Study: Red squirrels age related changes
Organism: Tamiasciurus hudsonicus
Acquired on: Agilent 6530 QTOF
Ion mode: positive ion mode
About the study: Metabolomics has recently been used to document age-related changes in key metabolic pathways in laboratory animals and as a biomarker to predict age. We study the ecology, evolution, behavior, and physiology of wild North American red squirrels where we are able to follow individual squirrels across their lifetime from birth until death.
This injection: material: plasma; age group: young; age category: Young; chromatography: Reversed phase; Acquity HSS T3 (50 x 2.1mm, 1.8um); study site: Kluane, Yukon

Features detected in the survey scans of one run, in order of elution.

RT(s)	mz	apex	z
1168	529.315	3.2e3	1
1168	273.186	3.1e3	-
1169	309.207	3.5e3	-
1169	207.601	3.5e3	-
1170	343.225	5.9e3	1
1170	454.279	5.5e3	1
1170	228.115	3.5e3	-
1170	358.207	6.0e3	-
1172	113.964	4.4e3	-
1172	235.168	4.0e3	-
1172	140.993	3.3e3	-
1174	512.336	1.3e4	1
1175	297.240	3.4e3	-
1175	317.213	1.3e4	-
1175	371.222	6.8e3	1
1175	319.227	6.6e3	-
1175	695.449	3.9e3	1
1175	173.130	3.0e3	-
1176	421.192	9.9e3	1
1176	255.210	4.2e3	-
1176	458.348	4.5e3	-
1176	313.238	3.3e3	-
1176	341.211	3.1e3	-
1177	339.250	5.1e3	1
1177	289.183	3.6e3	-
1178	263.167	5.4e3	-
1178	273.191	3.8e3	-
1178	231.138	3.4e3	-
1178	265.179	3.9e3	-
1180	420.279	8.3e3	1
1180	534.320	4.0e3	1
1181	409.201	4.9e3	1
1181	387.222	3.9e3	1
1181	565.305	6.8e3	1
1181	596.364	3.9e3	-
1181	983.679	3.8e3	1
1182	409.306	3.0e3	-
1182	311.220	5.1e3	1
1183	297.237	3.6e3	-
1184	285.222	1.5e4	1
1184	404.336	4.7e3	1
1184	318.220	3.3e3	-
1184	333.206	8.0e3	-
1185	255.211	7.2e3	1
1185	173.132	4.7e3	1
1185	277.184	3.5e3	-
1185	355.192	3.0e3	-
1186	331.190	1.6e4	1
1186	513.320	8.5e3	1
1186	291.196	1.1e4	1
1187	227.201	1.8e4	1
1187	209.190	6.3e3	1
1187	594.385	5.7e3	-
1187	479.337	5.1e3	1
1188	315.232	5.6e3	1
1188	343.225	3.7e3	-
1188	191.180	3.5e3	-
1188	435.200	1.6e4	1
1188	297.209	7.2e3	-
1188	436.202	4.3e3	-
1188	430.244	3.5e3	-
1189	430.239	3.3e3	-
1189	237.184	4.3e3	-
1190	359.221	8.0e3	-
1190	299.201	7.4e3	1
1191	317.212	1.7e4	1
1191	289.216	5.7e3	1
1191	207.602	5.0e3	2
1191	221.153	4.6e3	-
1191	691.418	4.4e3	1
1191	235.170	2.0e4	1
1191	261.149	3.5e3	-
1192	441.318	5.8e3	-
1192	419.335	4.4e3	-
1192	352.249	4.3e3	-
1192	365.232	4.1e3	-
1192	534.320	3.5e3	1
1192	297.239	3.1e3	-
1193	279.222	3.8e3	-
1194	332.280	1.8e4	-
1194	375.086	9.0e3	1
1194	353.104	8.1e3	1
1194	140.993	3.5e3	-
1195	258.279	4.4e3	-
1195	363.250	6.6e3	1
1196	291.194	9.9e3	1
1196	251.201	7.2e3	1
1196	314.268	3.4e3	-
1196	303.165	5.0e3	-
1197	303.160	5.3e3	-
1197	297.236	3.4e3	1
1197	351.213	3.2e3	-
1198	265.179	1.2e4	1
1198	296.223	7.8e3	-
1199	420.279	2.0e4	1
1199	587.361	3.5e3	-
1199	536.336	3.4e3	1
1199	443.245	4.8e3	1
1199	367.229	3.1e3	-
1200	333.220	3.0e3	1
